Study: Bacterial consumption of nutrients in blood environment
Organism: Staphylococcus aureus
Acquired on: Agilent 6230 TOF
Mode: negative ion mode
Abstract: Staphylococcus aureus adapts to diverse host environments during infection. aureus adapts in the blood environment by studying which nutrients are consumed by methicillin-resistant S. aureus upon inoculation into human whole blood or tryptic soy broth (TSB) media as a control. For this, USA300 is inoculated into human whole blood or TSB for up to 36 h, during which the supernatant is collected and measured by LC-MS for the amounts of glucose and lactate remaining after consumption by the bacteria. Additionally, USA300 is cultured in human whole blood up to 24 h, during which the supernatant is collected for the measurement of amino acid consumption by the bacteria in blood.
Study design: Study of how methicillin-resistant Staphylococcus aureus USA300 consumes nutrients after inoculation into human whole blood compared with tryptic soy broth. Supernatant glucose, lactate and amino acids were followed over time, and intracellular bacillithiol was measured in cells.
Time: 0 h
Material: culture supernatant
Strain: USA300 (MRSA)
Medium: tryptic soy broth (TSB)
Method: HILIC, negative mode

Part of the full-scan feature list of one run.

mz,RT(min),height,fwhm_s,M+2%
355.134,3.71,2.3e4,11,-
456.171,3.71,2.1e4,12,-
458.168,3.71,1.1e4,8,-
555.001,3.71,9.7e3,12,-
278.121,3.71,9.3e3,12,-
611.243,3.71,9.0e3,47,-
537.263,3.71,9.0e3,7,-
565.030,3.71,7.6e3,10,-
261.054,3.73,5.3e4,16,-
406.175,3.73,3.8e4,10,-
815.343,3.73,1.3e4,22,-
705.293,3.73,1.2e4,11,-
923.324,3.73,8.1e3,12,-
679.002,3.73,7.2e3,9,-
263.056,3.74,3.3e4,11,-
308.098,3.74,2.3e4,18,-
382.103,3.74,1.2e4,8,-
290.079,3.74,1.1e4,11,-
713.369,3.74,1.0e4,17,-
278.125,3.74,8.5e3,10,-
138.889,3.74,7.7e3,31,-
248.038,3.74,6.3e3,16,-
309.092,3.76,3.0e4,10,-
401.152,3.76,3.0e4,11,-
363.174,3.76,2.8e4,11,-
293.117,3.76,2.5e4,5,-
622.236,3.76,1.3e4,6,-
450.212,3.76,1.3e4,12,-
375.188,3.76,9.1e3,17,-
483.207,3.76,8.1e3,9,-
787.386,3.76,7.1e3,11,-
402.216,3.76,6.9e3,8,-
351.092,3.78,1.4e4,20,-
311.082,3.78,1.3e4,11,-
393.121,3.78,1.2e4,19,-
427.186,3.78,9.1e3,4,-
204.970,3.78,7.1e3,106,-
621.231,3.79,4.0e4,24,-
226.038,3.79,1.7e4,13,-
455.244,3.79,1.6e4,15,-
351.086,3.79,1.5e4,13,-
369.134,3.79,1.4e4,5,-
402.161,3.79,1.3e4,12,-
319.085,3.79,1.3e4,12,-
262.059,3.79,9.7e3,13,-
124.995,3.79,6.7e3,23,-
348.168,3.81,5.2e4,22,-
89.024,3.81,3.4e4,73,-
415.215,3.81,3.0e4,17,-
179.054,3.81,2.4e4,47,-
424.181,3.81,2.4e4,31,-
426.179,3.81,1.8e4,22,-
448.223,3.81,1.3e4,6,-
310.102,3.81,1.2e4,13,-
236.091,3.81,1.0e4,32,-
335.076,3.81,1.0e4,14,-
261.121,3.81,9.6e3,9,-
153.867,3.81,9.0e3,20,-
323.111,3.81,7.4e3,11,-
456.238,3.81,7.1e3,7,-
434.149,3.81,6.9e3,27,-
441.198,3.81,6.3e3,6,-
612.263,3.83,3.3e4,26,-
817.444,3.83,2.1e4,16,-
470.193,3.83,1.3e4,40,-
701.167,3.83,9.6e3,22,-
535.220,3.83,8.3e3,13,-
639.170,3.83,8.2e3,17,-
763.171,3.83,7.6e3,15,-
643.213,3.84,2.2e4,20,-
723.366,3.84,1.5e4,22,-
369.127,3.84,1.3e4,8,-
317.105,3.84,1.1e4,5,-
407.169,3.84,1.1e4,7,-
208.970,3.84,9.1e3,13,-
303.152,3.84,8.8e3,21,-
592.259,3.84,8.3e3,21,-
300.053,3.84,8.1e3,6,-
641.167,3.84,6.3e3,12,-
225.009,3.86,4.9e4,15,-
581.210,3.86,3.8e4,20,49
189.033,3.86,2.1e4,15,-
533.216,3.86,1.7e4,15,-
591.247,3.86,1.7e4,24,-
140.985,3.86,1.6e4,73,-
559.294,3.86,1.6e4,9,-
273.127,3.86,1.2e4,4,-
487.211,3.86,1.2e4,25,-
133.012,3.86,1.2e4,63,-
312.188,3.86,1.0e4,26,-
432.175,3.86,1.0e4,11,-
252.031,3.86,9.9e3,11,-
104.953,3.86,8.8e3,34,-
328.217,3.86,8.5e3,13,-
644.239,3.86,8.1e3,10,-
502.258,3.86,7.7e3,6,-
303.027,3.86,7.1e3,7,-
649.206,3.86,7.0e3,17,-
342.164,3.88,3.8e4,23,-
359.080,3.88,3.0e4,13,-
333.066,3.88,2.0e4,10,-
92.927,3.88,1.5e4,34,-
327.122,3.88,1.4e4,38,-
154.927,3.88,1.3e4,34,-
94.924,3.88,1.0e4,32,-
452.140,3.88,9.0e3,8,-
182.032,3.88,8.5e3,43,-
157.009,3.88,8.3e3,33,-
609.276,3.88,7.0e3,12,-
779.328,3.88,6.7e3,15,-
584.227,3.88,6.6e3,12,-
334.056,3.89,4.3e4,13,-
420.129,3.89,2.6e4,26,-
155.010,3.89,1.9e4,43,-
269.039,3.89,1.6e4,11,-
158.990,3.89,1.4e4,141,-
562.277,3.89,1.2e4,14,-
652.296,3.89,1.1e4,23,-
271.124,3.89,1.0e4,14,-
600.530,3.89,8.7e3,38,-
375.107,3.89,8.0e3,7,-
323.118,3.89,7.7e3,7,-
419.118,3.91,3.2e4,9,-
507.239,3.91,3.1e4,32,-
325.116,3.91,2.8e4,28,-
374.191,3.91,1.6e4,9,-
337.150,3.91,1.5e4,12,-
383.150,3.91,1.4e4,19,-
335.072,3.91,1.3e4,11,-
496.304,3.91,1.1e4,15,-
317.110,3.91,1.1e4,6,-
405.127,3.91,1.1e4,6,-
508.236,3.91,1.1e4,13,-
294.093,3.91,1.0e4,7,-
454.187,3.91,1.0e4,16,-
128.034,3.91,9.7e3,54,-
411.109,3.91,9.7e3,11,-
483.201,3.91,8.7e3,6,-
626.279,3.91,6.7e3,14,-
410.082,3.93,1.1e4,9,-
232.942,3.93,7.7e3,6,-
471.272,3.94,2.4e4,19,-
298.079,3.94,1.7e4,8,-
538.347,3.94,1.5e4,11,-
445.186,3.94,1.3e4,5,-
473.237,3.94,8.6e3,13,-
432.179,3.94,8.3e3,21,-
232.940,3.94,7.9e3,40,-
119.946,3.94,7.7e3,25,-
439.181,3.94,7.4e3,9,-
204.971,3.94,7.3e3,24,-
574.497,3.94,7.1e3,28,-
555.252,3.94,6.9e3,15,-
334.153,3.96,2.6e4,33,-
464.157,3.96,1.9e4,17,-
598.515,3.96,1.2e4,51,-
301.118,3.96,1.1e4,12,-
521.218,3.96,1.0e4,12,-
375.192,3.96,7.5e3,12,-
659.229,3.96,7.0e3,18,-
510.237,3.96,6.5e3,12,-
599.526,3.98,2.1e4,39,-
468.205,3.98,9.6e3,15,-
711.254,3.98,7.3e3,12,-
456.179,3.99,2.7e4,15,-
482.157,3.99,2.5e4,24,-
436.193,3.99,1.6e4,20,-
541.250,3.99,1.4e4,38,-
457.234,3.99,1.3e4,12,-
451.134,3.99,1.1e4,5,-
472.167,3.99,8.2e3,7,-
460.187,3.99,7.4e3,11,-
447.173,3.99,6.4e3,8,-
571.496,4.01,4.2e4,51,-
420.193,4.01,1.8e4,30,-
307.104,4.01,1.8e4,12,-
401.163,4.01,1.2e4,9,-
423.182,4.01,1.0e4,31,-
164.956,4.01,1.0e4,38,-
238.929,4.01,7.3e3,17,-
573.306,4.01,7.2e3,9,-
386.147,4.03,3.2e4,24,-
102.956,4.03,2.1e4,40,-
450.143,4.03,1.8e4,30,-
449.135,4.03,1.7e4,10,-
165.022,4.03,1.6e4,62,-
497.298,4.03,1.5e4,50,-
485.239,4.03,1.5e4,7,-
458.176,4.03,1.3e4,19,-
175.981,4.03,1.2e4,56,-
452.145,4.03,1.2e4,14,-
724.376,4.03,9.3e3,14,-
397.170,4.04,1.6e4,53,-
446.192,4.04,7.2e3,4,-
243.055,4.06,1.5e4,35,-
773.244,4.06,1.2e4,22,-
395.172,4.06,1.2e4,8,-
496.293,4.06,1.1e4,26,-
521.194,4.06,1.1e4,7,-
487.220,4.06,1.0e4,8,-
93.007,4.08,4.5e4,76,-
499.187,4.08,3.6e4,16,-
287.113,4.08,2.5e4,15,-
475.154,4.08,2.0e4,17,-
572.499,4.08,1.9e4,37,-
305.085,4.08,1.9e4,11,-
573.495,4.08,1.8e4,38,-
323.126,4.08,1.1e4,6,-
244.043,4.08,7.5e3,9,-
635.316,4.08,6.9e3,19,-
597.159,4.08,6.6e3,6,-
596.281,4.08,6.3e3,10,-
280.094,4.09,2.6e4,8,-
409.208,4.09,2.5e4,40,-
415.206,4.09,2.3e4,9,-
241.087,4.09,1.9e4,7,-
383.157,4.09,1.2e4,6,-
501.224,4.09,1.2e4,23,-
478.208,4.09,1.1e4,16,-
269.056,4.09,1.0e4,11,-
500.198,4.09,1.0e4,15,-
1037.986,4.09,8.3e3,32,-
502.232,4.09,7.5e3,10,-
119.035,4.11,3.9e4,80,-
355.091,4.11,3.3e4,9,-
337.158,4.11,2.8e4,13,-
421.192,4.11,1.6e4,8,-
788.368,4.11,1.3e4,16,-
735.449,4.11,1.1e4,52,-
511.132,4.11,1.1e4,17,-
308.104,4.11,1.1e4,26,-
314.198,4.11,1.0e4,5,-
164.013,4.11,8.1e3,32,-
549.231,4.11,7.9e3,8,-
555.245,4.11,7.3e3,9,-
321.109,4.11,7.0e3,14,-
586.290,4.13,3.4e4,26,-
130.955,4.13,3.0e4,54,-
392.178,4.13,2.8e4,33,-
230.157,4.13,2.6e4,43,-
299.105,4.13,2.0e4,38,-
511.266,4.13,1.4e4,25,-
361.162,4.13,9.1e3,12,-
65.999,4.13,9.1e3,51,-
512.254,4.13,7.1e3,13,-
795.225,4.13,6.4e3,10,-
471.276,4.14,2.7e4,8,-
587.279,4.14,1.5e4,17,-
393.160,4.14,1.0e4,7,-
560.280,4.14,8.3e3,29,-
601.527,4.14,7.6e3,32,-
438.199,4.14,7.3e3,16,-
206.055,4.16,4.9e4,21,-
471.194,4.16,2.5e4,7,-
509.245,4.16,1.9e4,46,-
419.197,4.16,1.6e4,33,-
403.177,4.16,1.0e4,8,-
244.039,4.16,8.4e3,10,-
474.181,4.16,7.6e3,11,-
552.266,4.18,5.2e4,44,-
539.245,4.18,4.7e4,19,-
391.119,4.18,3.0e4,24,-
464.204,4.18,2.8e4,8,-
435.117,4.18,1.9e4,11,-
416.163,4.18,1.7e4,21,-
477.244,4.18,1.7e4,23,-
391.210,4.18,1.6e4,36,-
225.015,4.18,1.6e4,12,-
310.107,4.18,1.6e4,45,-
314.205,4.18,1.5e4,28,-
318.109,4.18,1.4e4,40,-
413.191,4.18,1.4e4,14,-
459.316,4.18,1.3e4,44,-
402.215,4.18,1.3e4,25,-
369.152,4.18,1.0e4,5,-
346.156,4.18,1.0e4,12,-
199.005,4.18,9.8e3,13,-
594.289,4.18,9.5e3,19,-
646.307,4.18,8.5e3,16,-
300.044,4.18,7.9e3,11,-
211.030,4.18,7.7e3,10,-
514.244,4.18,7.2e3,11,-
512.263,4.18,7.1e3,17,-
503.255,4.18,6.7e3,9,-
389.122,4.19,5.6e4,38,-
370.151,4.19,5.5e4,48,-
276.015,4.19,4.4e4,12,-
449.248,4.19,4.0e4,45,-
199.995,4.19,4.0e4,12,-
408.185,4.19,3.8e4,51,-
448.226,4.19,3.6e4,16,-
488.231,4.19,3.4e4,23,-
495.298,4.19,3.0e4,51,-
353.152,4.19,2.7e4,17,-
384.162,4.19,2.5e4,38,-
538.357,4.19,2.2e4,29,-
200.046,4.19,2.1e4,28,-
330.148,4.19,1.9e4,4,-
529.246,4.19,1.8e4,50,-
402.157,4.19,1.7e4,34,-
417.123,4.19,1.7e4,14,-
208.933,4.19,1.6e4,33,-
278.130,4.19,1.5e4,15,-
360.175,4.19,1.4e4,13,-
220.071,4.19,1.1e4,50,-
399.159,4.19,9.1e3,12,-
588.299,4.19,8.0e3,23,-
173.055,4.19,7.7e3,10,-
146.961,4.19,7.4e3,30,-
632.355,4.19,7.1e3,6,-
177.064,4.19,6.7e3,33,-
112.039,4.21,4.8e4,61,-
406.185,4.21,3.6e4,13,-
285.085,4.21,3.1e4,43,-
485.254,4.21,3.0e4,16,-
446.211,4.21,2.6e4,11,-
388.201,4.21,2.3e4,18,-
390.154,4.21,1.8e4,24,-
421.200,4.21,1.6e4,10,-
649.512,4.21,1.3e4,40,-
486.240,4.21,1.2e4,9,-
427.200,4.21,1.2e4,13,-
439.278,4.21,1.1e4,9,-
170.943,4.21,1.1e4,63,-
459.229,4.21,1.1e4,28,-
311.162,4.21,1.0e4,61,-
320.052,4.21,8.7e3,13,-
472.276,4.21,8.5e3,23,-
257.072,4.21,8.4e3,9,-
375.108,4.21,8.2e3,27,-
513.122,4.21,7.7e3,9,-
548.277,4.21,7.1e3,7,-
606.293,4.21,7.1e3,22,-
492.232,4.21,6.4e3,15,-
412.172,4.23,3.9e4,58,-
442.182,4.23,2.9e4,5,-
116.927,4.23,2.9e4,73,-
444.173,4.23,2.8e4,30,-
812.439,4.23,2.7e4,11,-
428.190,4.23,2.5e4,50,-
294.117,4.23,2.3e4,44,-
263.996,4.23,2.3e4,34,-
574.328,4.23,2.2e4,54,-
457.251,4.23,1.9e4,10,-
164.070,4.23,1.7e4,33,-
469.212,4.23,1.6e4,40,-
239.090,4.23,1.6e4,14,-
317.103,4.23,1.5e4,24,-
272.083,4.23,1.3e4,45,-
328.188,4.23,1.3e4,10,-
420.196,4.23,1.2e4,19,-
443.217,4.23,1.2e4,18,-
139.013,4.23,1.2e4,13,-
311.109,4.23,1.1e4,31,-
447.206,4.23,1.1e4,10,-
320.142,4.23,1.1e4,5,-
430.231,4.23,1.1e4,41,-
476.262,4.23,1.0e4,16,-
547.225,4.23,1.0e4,20,-
263.104,4.23,9.5e3,9,-
483.200,4.23,9.4e3,30,-
166.016,4.23,9.0e3,10,-
491.253,4.23,8.8e3,18,-
538.223,4.23,8.3e3,21,-
508.248,4.23,7.7e3,13,-
519.230,4.23,7.6e3,7,-
202.038,4.23,7.0e3,8,-
503.249,4.23,6.8e3,15,-
465.236,4.24,2.0e4,24,-
243.134,4.24,1.5e4,50,-
481.239,4.24,1.5e4,5,-
395.180,4.24,1.4e4,18,-
275.096,4.24,1.1e4,18,-
624.302,4.24,9.3e3,43,-
491.246,4.24,8.4e3,13,-
375.098,4.24,8.0e3,8,-
166.061,4.24,6.5e3,7,-
324.140,4.26,3.0e4,13,-
357.128,4.26,2.2e4,15,-
331.165,4.26,1.8e4,26,-
286.147,4.26,1.8e4,10,-
316.087,4.26,1.6e4,11,-
302.084,4.26,1.5e4,19,-
361.105,4.26,1.4e4,14,-
513.240,4.26,1.4e4,59,-
422.190,4.26,1.3e4,12,-
430.163,4.26,1.2e4,47,-
539.353,4.26,9.3e3,37,-
589.308,4.26,8.2e3,6,-
863.433,4.26,7.2e3,21,-
325.109,4.28,4.1e4,10,-
508.134,4.28,4.1e4,10,-
301.120,4.28,1.7e4,8,-
695.266,4.28,1.2e4,17,-
316.145,4.28,1.1e4,11,-
486.233,4.28,1.0e4,8,-
504.148,4.28,1.0e4,4,-
306.028,4.28,8.4e3,6,-
585.255,4.29,1.2e4,12,-
573.311,4.29,1.1e4,16,-
